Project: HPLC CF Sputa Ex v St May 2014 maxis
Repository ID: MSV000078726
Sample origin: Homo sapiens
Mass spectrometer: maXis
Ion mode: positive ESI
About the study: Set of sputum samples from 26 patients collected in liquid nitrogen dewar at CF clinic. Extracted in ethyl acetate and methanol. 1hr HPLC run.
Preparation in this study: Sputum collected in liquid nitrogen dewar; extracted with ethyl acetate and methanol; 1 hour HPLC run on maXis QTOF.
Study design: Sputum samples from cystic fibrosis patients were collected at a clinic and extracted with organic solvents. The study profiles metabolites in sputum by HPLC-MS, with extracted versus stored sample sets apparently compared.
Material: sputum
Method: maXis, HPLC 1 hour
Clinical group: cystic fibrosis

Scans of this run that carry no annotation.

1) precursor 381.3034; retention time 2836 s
strong (>30%): 379.2178 325.1612 323.1421 322.2063 316.2273 291.1589 267.1191 264.1344 263.1336 242.1276 238.1190 233.2137 226.1623 189.1339 172.1235 165.0371 152.0728 126.8419

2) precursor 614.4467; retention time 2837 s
strong (>30%): 614.4385 502.3145
medium (5-30%): 612.8979 612.4210 557.4032 541.4878 504.3251 503.3202 502.5327 445.3454 441.9529 390.1934 376.1843 210.0781 177.0919 165.0576 144.0695 134.0218

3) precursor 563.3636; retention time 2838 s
strong (>30%): 563.3573 448.2676 197.0818 179.0716
medium (5-30%): 561.3934 560.3924 559.3755 504.3398 503.3368 451.2262 449.2762 391.2089 279.0856 236.1272 226.9532 198.0865 158.9655 151.0758

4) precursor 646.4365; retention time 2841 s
strong (>30%): 646.4301 586.4086 474.2816 280.1544 262.1461 234.1482
medium (5-30%): 644.4111 587.4125 535.3231 526.3841 478.3267 456.2832 414.2617 306.1765 302.1426 298.1682 244.1312 223.1006

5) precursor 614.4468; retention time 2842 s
strong (>30%): 614.4404 502.3202 390.1923
medium (5-30%): 611.5319 611.4647 599.4861 583.5037 555.3838 503.3081 471.4444 392.1907 348.2133 307.1605 227.0996 181.0890 158.9660 151.0718 130.1622

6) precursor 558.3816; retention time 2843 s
strong (>30%): 558.3767 503.3377 448.2690 446.2541 334.1251 234.1110 197.0838 179.0703
medium (5-30%): 500.3744 451.2363 449.2813 447.2583 391.2070 388.2446 386.2298 303.1580 236.1267 151.0756

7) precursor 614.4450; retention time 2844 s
strong (>30%): 614.4406 503.3214 502.3208 390.1840
medium (5-30%): 611.4511 611.4018 584.8935 584.3861 576.4038 573.3176 559.4103 503.3901 416.2137 255.1479 210.1648 163.1753 139.1083 135.0063

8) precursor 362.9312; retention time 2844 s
strong (>30%): 361.2729 361.2292 226.9529 158.9650
medium (5-30%): 361.2005 361.1511 360.3577 360.2563 359.2597 359.2194 359.2071 359.1906 268.3167 251.1311 237.1166 162.0582 158.9889 137.0594

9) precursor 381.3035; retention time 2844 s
strong (>30%): 378.2814 363.2544 321.1935 321.1436 315.1851 311.1772 293.1438 251.1248 250.0345 245.8391 227.0723 221.1163 195.0885 193.0866 184.0737 179.0661 177.1105 158.9785

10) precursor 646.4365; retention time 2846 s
strong (>30%): 646.4280 590.3975 586.4100 535.3222 280.1526 262.1435 223.0986 205.0875
medium (5-30%): 643.5111 536.3298 478.3202 403.2560 317.1936 281.1378 238.1076 234.1503 226.9536 207.1334

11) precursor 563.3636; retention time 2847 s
strong (>30%): 563.3560 560.3918 451.2271 226.9525 197.0810 179.0711 158.9640
medium (5-30%): 561.3983 503.3373 500.3699 452.2339 448.2654 391.2074 388.2513 236.1273 198.0883 180.0748 151.0769

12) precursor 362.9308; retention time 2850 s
strong (>30%): 361.2711 226.9534 158.9656
medium (5-30%): 361.2296 361.1677 361.1382 360.3642 360.2650 360.1734 359.2554 359.2122 293.1398 275.1912 237.1075 226.9875 221.1077 181.0863 169.1291

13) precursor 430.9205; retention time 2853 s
strong (>30%): 429.3291 429.3042 226.9547 158.9644
medium (5-30%): 387.2922 371.2429 361.2462 333.2004 312.2845 301.1933 291.2418 278.2011 265.1384 226.9924 217.1290 143.9199 127.0352 123.1214

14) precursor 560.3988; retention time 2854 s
strong (>30%): 560.3940 558.3815 500.3727 451.2316 448.2701 446.2517 391.2075 388.2446 305.1748 254.1400 236.1285 197.0811 190.1242 179.0714
medium (5-30%): 557.4902 447.2595 386.2332 234.1150

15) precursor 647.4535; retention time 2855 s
strong (>30%): 647.4461 223.0980
medium (5-30%): 645.4785 643.5373 586.4166 536.3288 535.3287 423.2097 306.2066 298.1691 280.1569 278.1383 265.1096 262.1411 244.1349 224.1006 205.0860 158.9655

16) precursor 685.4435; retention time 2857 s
strong (>30%): 685.4349 184.0736
medium (5-30%): 683.6363 683.5687 681.4885 621.4844 621.4101 618.5131 617.5185 614.4402 614.3762 613.4308 391.2747 362.2811 309.1330 244.2641 226.9585 165.0857

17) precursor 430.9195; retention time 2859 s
strong (>30%): 158.9644
medium (5-30%): 429.3624 429.2524 428.3398 427.7474 365.1362 343.3356 291.1553 280.8890 235.1335 234.1010 230.1506 226.9534 220.1676 220.0883 144.9035 137.0542 133.0497

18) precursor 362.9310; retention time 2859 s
strong (>30%): 226.9523 158.9643
medium (5-30%): 361.2740 361.2404 361.1961 361.1637 360.2573 359.2564 359.2209 359.1936 299.1334 293.1877 251.1359 249.1130 224.1809 191.0720 184.0735 159.9705

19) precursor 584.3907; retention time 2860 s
strong (>30%): 584.3833 242.9169 226.9555
medium (5-30%): 582.3940 581.2716 517.4354 472.9165 419.3056 368.2814 253.0712 243.9429 237.1257 235.1487 227.9508 225.1436 221.0835 216.9257 123.0876

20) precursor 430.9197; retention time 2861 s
strong (>30%): 158.9644
medium (5-30%): 429.2862 429.1795 427.3178 390.3724 374.2234 373.2969 369.2220 364.1868 361.2405 348.2902 311.2960 291.1212 234.0826 226.9458 194.0906 179.0739 165.0882

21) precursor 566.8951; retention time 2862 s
strong (>30%): 226.9525 179.0713 158.9644
medium (5-30%): 565.3629 563.3637 504.3340 503.3982 503.3408 451.2279 240.0966 239.0929 227.9537 197.0783 161.0589 153.0902 151.0743 135.0813 133.0652

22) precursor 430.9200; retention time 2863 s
strong (>30%): 226.9531 158.9646
medium (5-30%): 429.3259 429.1806 427.2740 373.2595 326.2992 317.1867 303.2039 277.1464 268.9294 233.0743 224.0921 221.1224 164.9910 159.9680 137.0615 131.0803

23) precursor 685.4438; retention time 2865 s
strong (>30%): 685.4357
medium (5-30%): 683.5597 683.5146 620.5253 618.5322 617.5059 613.3893 502.3294 305.2022 257.1374 229.0068 226.9518 184.0747 179.1066 162.0144 158.9662 138.0623 57.9204

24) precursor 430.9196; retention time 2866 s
strong (>30%): 226.9554 158.9650
medium (5-30%): 427.2765 387.2768 367.2191 345.1867 305.1779 293.0699 289.2529 279.2231 239.0904 181.0492 179.0987 175.0399 164.9355 159.9691 121.0866 78.8859

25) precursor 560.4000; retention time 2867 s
strong (>30%): 560.3929 500.3735 388.2472 386.2323 305.1747 254.1409 236.1300 190.1244 179.0700
medium (5-30%): 503.3336 451.2316 448.2692 389.2538 239.0955 234.1132 197.0826 163.1111 133.0661

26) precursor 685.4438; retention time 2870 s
strong (>30%): 685.4371
medium (5-30%): 683.4929 683.4599 681.4417 617.5053 615.4547 577.3582 501.3564 342.2288 341.3098 295.1532 226.9540 216.9314 184.0737 169.0078 158.9663
weak (<5%): 282.7895 193.0319

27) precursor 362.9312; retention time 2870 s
strong (>30%): 361.2713 226.9540 158.9653
medium (5-30%): 361.3078 361.2357 361.2092 361.1661 360.2592 359.2250 291.2362 291.1835 265.0829 264.2838 251.1277 243.1025 227.0040 167.0309 159.9682

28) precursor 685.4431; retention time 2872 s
strong (>30%): 685.4365
medium (5-30%): 683.6194 615.4816 614.4366 517.4547 473.4496 464.2789 411.1950 391.2579 347.1719 347.1364 319.1729 253.2458 226.9515 184.0751 158.9711 151.1671 146.9827

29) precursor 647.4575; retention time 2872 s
strong (>30%): 647.4510 535.3245
medium (5-30%): 645.4040 644.4084 587.3901 585.3961 537.3276 536.3246 524.3762 475.2858 472.2595 423.2000 262.1459 234.1479 226.9473 224.1032 223.0984 158.9652

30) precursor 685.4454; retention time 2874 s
strong (>30%): 683.5192 683.4232 682.6231 617.5024 615.4714 377.2147 347.1712 335.1543 302.1553 274.1617 270.9872 247.0971 236.1104 226.9525 223.0631 207.0972 184.0739 138.9534
